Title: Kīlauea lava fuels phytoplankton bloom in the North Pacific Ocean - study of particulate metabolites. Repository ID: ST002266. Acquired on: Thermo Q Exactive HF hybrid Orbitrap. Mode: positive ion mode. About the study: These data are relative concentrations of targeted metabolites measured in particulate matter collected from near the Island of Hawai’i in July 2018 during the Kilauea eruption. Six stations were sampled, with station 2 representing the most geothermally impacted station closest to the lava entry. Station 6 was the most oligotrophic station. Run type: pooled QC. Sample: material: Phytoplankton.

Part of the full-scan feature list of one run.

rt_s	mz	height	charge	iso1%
380	134.0965	3.5e4	-	-
380	249.1850	3.2e4	-	-
381	343.1729	8.3e4	-	-
381	329.0397	3.4e4	-	-
381	186.0270	3.1e4	-	-
381	94.5461	1.7e5	-	-
381	274.0895	7.5e4	-	-
381	187.1264	3.8e4	-	-
381	320.0570	3.2e4	-	-
382	135.1169	4.9e4	-	-
382	142.9964	3.8e4	-	-
383	198.1488	3.5e5	-	-
383	216.1593	2.2e5	-	-
383	101.9809	8.5e4	-	-
383	296.1411	6.3e4	-	-
383	170.1539	5.6e4	-	-
383	189.0596	1.2e5	-	-
383	145.0731	5.3e4	-	-
383	112.0375	4.8e4	-	-
383	139.1046	4.4e4	-	-
383	110.0812	3.8e4	-	-
383	95.5460	3.4e4	-	-
383	147.0078	3.2e4	-	-
384	143.0108	2.4e5	-	-
384	223.0127	3.1e4	-	-
384	199.0294	6.7e5	-	-
384	125.0452	3.9e4	-	-
384	209.5729	3.9e4	-	-
384	279.0304	3.4e4	-	-
384	272.9975	3.1e4	-	-
385	218.1571	2.9e5	-	-
385	412.3045	1.1e5	2	54
385	356.2544	5.9e4	-	-
385	201.1456	5.5e4	-	-
385	169.0859	3.7e4	-	-
386	120.0237	1.7e5	-	-
386	202.1433	6.1e4	-	-
386	102.0917	1.0e5	-	-
386	165.0707	4.6e4	-	-
386	214.9010	3.1e4	-	-
387	496.1802	4.6e4	-	-
387	101.7685	3.2e4	-	-
388	625.0044	5.4e4	-	-
388	99.0141	4.0e4	-	-
388	132.0353	4.0e4	-	-
388	126.5422	3.7e4	-	-
388	147.0078	3.4e4	-	-
388	195.1016	3.4e4	-	-
388	213.2826	3.3e4	-	-
388	158.9810	2.5e5	-	-
388	123.5497	3.6e4	-	-
389	110.5222	5.8e5	-	-
389	109.0227	4.8e5	-	-
389	177.0910	3.3e4	-	-
389	195.1380	3.1e4	-	-
390	405.8069	9.2e4	-	-
390	412.3042	3.2e4	-	-
390	99.0809	3.1e4	-	-
390	240.1390	6.6e4	-	-
390	118.0473	3.5e4	-	-
390	109.9594	3.4e4	-	-
391	440.3122	2.4e5	-	-
391	171.1379	5.3e4	-	-
391	153.1274	6.3e4	-	-
392	123.5506	6.4e4	-	-
392	157.0852	3.7e4	-	-
392	202.1801	5.1e4	-	-
393	201.1306	1.2e5	-	-
394	95.0496	5.2e5	-	-
394	340.1898	6.1e4	-	-
395	387.1989	1.0e5	-	-
395	382.2435	9.6e4	-	-
395	111.0238	4.5e4	-	-
395	185.1149	4.2e4	-	-
395	102.0876	1.1e5	-	-
395	145.0740	4.9e4	-	-
395	172.0378	4.1e4	-	-
396	120.0238	1.6e5	-	-
396	101.9800	1.5e5	-	-
396	99.0141	5.2e4	-	-
396	100.0761	4.7e5	-	-
396	214.2564	6.6e4	-	-
396	122.6194	3.8e4	-	-
396	167.1275	3.8e4	-	-
397	208.1332	6.3e4	-	-
397	304.6904	3.7e4	-	-
397	117.9548	3.4e4	-	-
397	221.1527	7.6e4	-	-
398	95.0443	3.0e5	-	-
398	112.0182	2.9e5	-	-
398	265.1232	1.8e5	-	-
399	110.5221	5.7e5	-	-
399	181.1020	6.5e4	-	-
399	468.8468	4.5e4	-	-
399	245.9357	3.3e4	-	-
400	434.2746	4.3e4	-	-
400	179.1259	3.5e4	-	-
401	125.0381	2.5e5	-	-
401	280.1574	1.2e5	-	-
401	200.1643	5.7e4	-	-
401	270.9642	3.3e4	-	-
401	343.2115	1.6e5	1	23
402	340.2596	1.7e5	2	44
402	373.1791	1.7e5	-	-
402	679.5114	8.6e4	-	-
402	168.0101	8.3e4	-	-
402	260.1493	4.0e4	-	-
402	205.0859	9.6e4	-	-
402	209.2012	5.2e4	-	-
402	112.5200	3.6e4	-	-
402	312.9429	3.3e4	-	-
402	149.0961	3.3e4	-	-
402	197.1173	3.2e4	-	-
403	95.0496	4.0e5	-	-
403	102.0892	1.1e5	-	-
404	412.7963	7.3e4	2	45
404	229.0724	3.2e4	-	-
405	426.2697	2.0e5	-	-
405	288.2168	8.2e4	-	-
406	431.2251	7.1e4	-	-
406	123.5505	6.0e4	-	-
406	110.5221	6.4e5	-	-
406	272.9973	3.2e4	-	-
407	99.0141	5.4e4	-	-
407	424.3165	3.5e4	-	-
407	127.9669	3.1e4	-	-
407	195.0199	3.3e4	-	-
407	155.0906	3.2e4	-	-
408	102.0878	1.4e5	-	-
408	214.2525	6.2e4	-	-
408	122.6179	5.8e4	-	-
408	145.0729	5.8e4	-	-
408	139.1031	5.4e4	-	-
408	167.1251	4.9e4	-	-
408	110.0803	4.8e4	-	-
408	146.5186	3.5e4	-	-
408	117.9549	3.2e4	-	-
409	101.9799	1.9e5	-	-
409	213.9245	8.7e4	3	61
409	144.8902	7.3e4	-	-
409	231.1432	7.3e4	-	-
409	122.4758	7.3e4	-	-
409	138.9316	7.2e4	-	-
409	154.8886	4.5e4	-	-
409	97.9407	3.8e4	-	-
409	146.8863	3.6e4	-	-
409	180.5437	3.4e4	-	-
409	310.8624	3.1e4	-	-
409	102.0893	9.9e4	-	-
409	143.0038	3.6e4	-	-
409	125.0711	3.4e4	-	-
409	139.1053	3.2e4	-	-
410	112.0182	2.9e5	-	-
410	169.0859	7.0e4	-	-
410	190.9792	4.8e4	-	-
410	290.9636	4.3e4	-	-
410	243.1590	4.3e4	-	-
410	122.6184	3.5e4	-	-
410	110.0809	3.4e4	-	-
410	373.1276	3.9e4	-	-
411	307.1175	1.5e5	-	-
411	128.1071	3.7e4	-	-
411	119.0858	3.3e4	-	-
411	114.0171	3.2e4	-	-
411	192.9763	3.1e4	-	-
412	100.0761	4.6e5	-	-
413	95.0496	4.0e5	-	-
413	120.0237	1.4e5	-	-
413	189.0647	4.0e4	-	-
413	237.0199	3.3e4	-	-
413	223.0127	3.1e4	-	-
414	100.0761	4.6e5	-	-
414	470.2962	2.4e5	1	28
414	152.0388	5.6e4	-	-
415	134.0903	1.2e5	-	-
415	133.0840	1.2e5	-	-
415	165.0706	7.5e4	-	-
415	412.7962	6.3e4	-	-
415	304.6904	4.1e4	-	-
415	301.1785	5.1e4	-	-
416	260.9355	3.4e4	-	-
417	99.0141	6.3e4	-	-
417	118.0472	3.3e4	-	-
417	157.0858	3.3e4	-	-
417	261.1096	8.4e4	-	-
417	469.3386	6.9e4	2	79
417	121.1014	3.6e4	-	-
417	613.3117	3.5e4	-	-
417	179.1259	3.5e4	-	-
417	392.2874	3.4e4	-	-
418	612.3062	3.5e4	-	-
418	95.0443	3.7e5	-	-
418	227.1278	8.4e4	-	-
419	110.5221	6.4e5	-	-
419	418.2797	3.4e4	-	-
419	396.8015	1.1e5	2	60
419	138.1278	4.2e4	-	-
419	135.1169	3.3e4	-	-
420	95.0496	3.9e5	-	-
420	101.0794	3.4e4	-	-
421	120.0237	1.3e5	-	-
421	513.3248	9.5e4	-	-
421	338.0906	3.9e4	-	-
421	185.1148	3.3e4	-	-
422	168.0161	5.5e5	-	-
422	100.0761	4.3e5	-	-
422	514.3228	3.2e5	1	24
422	276.9333	4.7e4	-	-
422	101.7686	3.2e4	-	-
422	192.0617	2.9e5	-	-
422	152.0358	1.3e5	-	-
422	102.0911	9.2e4	-	-
422	413.2885	5.5e4	-	-
422	246.1699	5.3e4	-	-
422	502.3012	4.4e4	-	-
422	224.9883	3.9e4	-	-
422	213.0183	3.2e4	-	-
423	192.1383	1.2e5	-	-
423	296.9709	1.1e5	-	-
423	211.0617	3.1e4	-	-
424	131.0350	3.8e4	-	-
424	327.8776	3.1e4	-	-
424	261.1097	1.1e5	-	-
424	122.6190	4.8e4	-	-
424	139.1044	3.9e4	-	-
424	110.0814	3.8e4	-	-
424	396.8015	3.7e4	-	-
424	167.1265	3.4e4	-	-
425	246.2428	1.2e5	-	-
425	163.0753	1.1e5	-	-
425	239.1278	9.0e4	-	-
425	219.1430	5.3e4	-	-
425	110.0603	3.6e4	-	-
425	111.0238	3.5e4	-	-
426	143.0483	5.9e4	-	-
426	183.0337	3.7e4	-	-
426	146.5186	3.3e4	-	-
426	456.2746	3.8e5	1	31
426	297.2058	3.7e4	-	-
428	110.5221	7.0e5	-	-
428	241.1797	3.7e4	-	-
428	163.0016	3.6e4	-	-
428	558.3488	2.9e5	1	28
428	123.5506	7.1e4	-	-
428	99.0140	4.5e4	-	-
428	90.0089	4.0e4	-	-
428	193.9738	3.7e4	-	-
428	312.9429	3.1e4	-	-
429	124.0413	2.4e5	-	-
429	185.1147	3.5e4	-	-
429	148.1059	1.1e5	-	-
429	223.1380	8.7e4	-	-
429	98.0140	3.1e4	-	-
430	94.0656	1.7e5	-	-
431	94.5459	2.9e5	-	-
431	214.9863	5.5e4	-	-
432	151.0052	3.8e4	-	-
432	97.0765	3.2e4	-	-
432	637.3072	9.7e4	-	-
432	99.0445	3.3e4	-	-
433	102.0916	9.5e4	-	-
433	111.0920	3.5e4	-	-
433	211.0617	3.2e4	-	-
433	602.3749	1.9e5	-	-
433	453.3437	1.0e5	2	40
433	253.1433	6.7e4	-	-
433	99.0138	4.2e4	-	-
433	169.0859	3.1e4	-	-
434	100.0761	5.4e5	-	-
434	95.0496	4.3e5	-	-
434	181.1223	5.5e4	-	-
434	195.0507	4.3e4	-	-
434	241.1797	3.9e4	-	-
434	112.5200	3.6e4	-	-
434	142.9963	3.4e4	-	-
434	167.1431	3.3e4	-	-
434	320.0569	3.1e4	-	-
435	212.1645	6.1e5	1	11
435	230.1751	4.6e5	1	13
435	158.1540	1.6e5	-	-
435	217.1433	1.0e5	-	-
435	184.1696	7.9e4	-	-
435	337.1435	7.5e4	-	-
435	153.1274	6.8e4	-	-
435	274.0895	6.7e4	-	-
435	275.2329	6.1e4	-	-
435	169.0754	5.3e4	-	-
435	135.1169	5.1e4	-	-
435	199.1329	4.7e4	-	-
435	90.0089	4.3e4	-	-
435	469.8302	3.8e4	-	-
435	259.1474	3.1e4	-	-
435	209.0598	5.4e4	-	-
436	112.0182	3.6e5	-	-
436	102.0916	9.1e4	-	-
436	196.5496	9.0e4	-	-
436	185.1147	3.9e4	-	-
436	95.0443	3.5e5	-	-
436	125.0380	2.8e5	-	-
436	128.9509	2.3e5	-	-
436	220.0788	1.0e5	-	-
436	287.1406	7.0e4	-	-
436	189.0647	3.4e4	-	-
436	101.7684	3.4e4	-	-
437	211.9884	3.7e4	-	-
437	103.0343	5.1e4	-	-
437	135.1017	3.3e4	-	-
437	140.1434	3.2e4	-	-
437	279.0305	3.2e4	-	-
438	194.0097	4.2e4	-	-
438	160.9836	3.4e4	-	-
438	102.0882	1.6e5	-	-
438	101.9808	1.4e5	-	-
438	214.2531	8.4e4	-	-
438	213.9269	7.6e4	-	-
438	145.0733	6.0e4	-	-
438	139.1037	5.6e4	-	-
438	190.5405	3.4e4	-	-
439	100.0761	4.8e5	-	-
439	646.4010	1.0e5	-	-
439	213.9234	9.1e4	-	-
440	221.0768	3.8e4	-	-
440	115.5574	3.8e4	-	-
440	123.9646	3.1e4	-	-
440	90.0089	3.9e4	-	-
440	180.5437	3.8e4	-	-
441	100.0762	4.9e5	-	-
441	141.0063	7.6e4	-	-
441	169.0170	4.9e4	-	-
441	95.5460	4.8e4	-	-
441	141.0221	3.3e4	-	-
441	342.2639	2.0e5	-	-
442	102.0915	1.0e5	-	-
442	236.0717	4.4e4	-	-
442	169.1223	3.7e4	-	-
442	223.0636	3.3e4	-	-
442	171.0344	6.5e5	-	-
442	356.2795	5.4e4	-	-
442	191.1066	5.0e4	-	-
442	329.0397	3.9e4	-	-
442	186.0272	3.3e4	-	-
442	162.9979	3.3e4	-	-
443	113.5177	4.4e4	-	-
444	690.4277	5.8e4	-	-
444	207.9853	4.2e4	-	-
444	90.0089	3.5e4	-	-
444	95.0443	3.8e5	-	-
444	198.1853	6.2e4	-	-
444	186.9810	5.5e4	-	-
445	216.1958	2.5e5	-	-
445	449.2018	5.7e4	-	-
445	291.9333	4.1e4	-	-
445	226.9912	3.9e4	-	-
445	200.5863	3.3e4	-	-
445	466.2285	8.0e4	-	-
445	134.0965	3.8e4	-	-
446	100.0761	4.3e5	-	-
446	101.9796	1.8e5	-	-
446	167.1430	6.6e4	-	-
446	167.1255	5.5e4	-	-
446	209.1537	3.5e4	-	-
447	185.1536	6.1e4	-	-
447	99.0141	4.9e4	-	-
447	149.1325	4.1e4	-	-
447	211.9884	4.5e4	-	-
449	199.5656	8.3e4	-	-
449	300.1058	4.4e4	-	-
449	297.1472	3.9e4	-	-
449	260.1133	1.2e5	-	-
449	213.0184	3.2e4	-	-
450	295.1504	9.4e4	-	-
450	99.0141	4.5e4	-	-
450	150.0267	3.6e4	-	-
450	90.0087	3.2e4	-	-
451	193.0627	4.4e4	-	-
451	231.9707	3.1e4	-	-
451	95.0496	3.3e5	-	-
451	119.0857	3.1e4	-	-
452	125.0711	3.5e4	-	-
452	162.9980	3.4e4	-	-
452	248.0505	3.4e4	-	-
453	100.0761	4.6e5	-	-
453	286.1566	1.2e5	-	-
453	102.0552	3.2e4	-	-
453	183.0337	4.4e4	-	-
454	112.5199	3.3e4	-	-
454	129.5357	3.1e4	-	-
454	95.0496	3.1e5	-	-
454	166.0645	2.6e5	-	-
454	330.1800	4.6e4	-	-
454	102.3010	4.3e4	-	-
454	101.7685	3.9e4	-	-
455	329.1738	5.1e4	-	-
455	249.9383	4.0e4	-	-
455	97.0765	3.7e4	-	-
456	101.9800	1.9e5	-	-
456	109.9596	8.4e4	-	-
456	122.4761	8.2e4	-	-
456	144.8899	7.8e4	-	-
456	154.8885	5.0e4	-	-
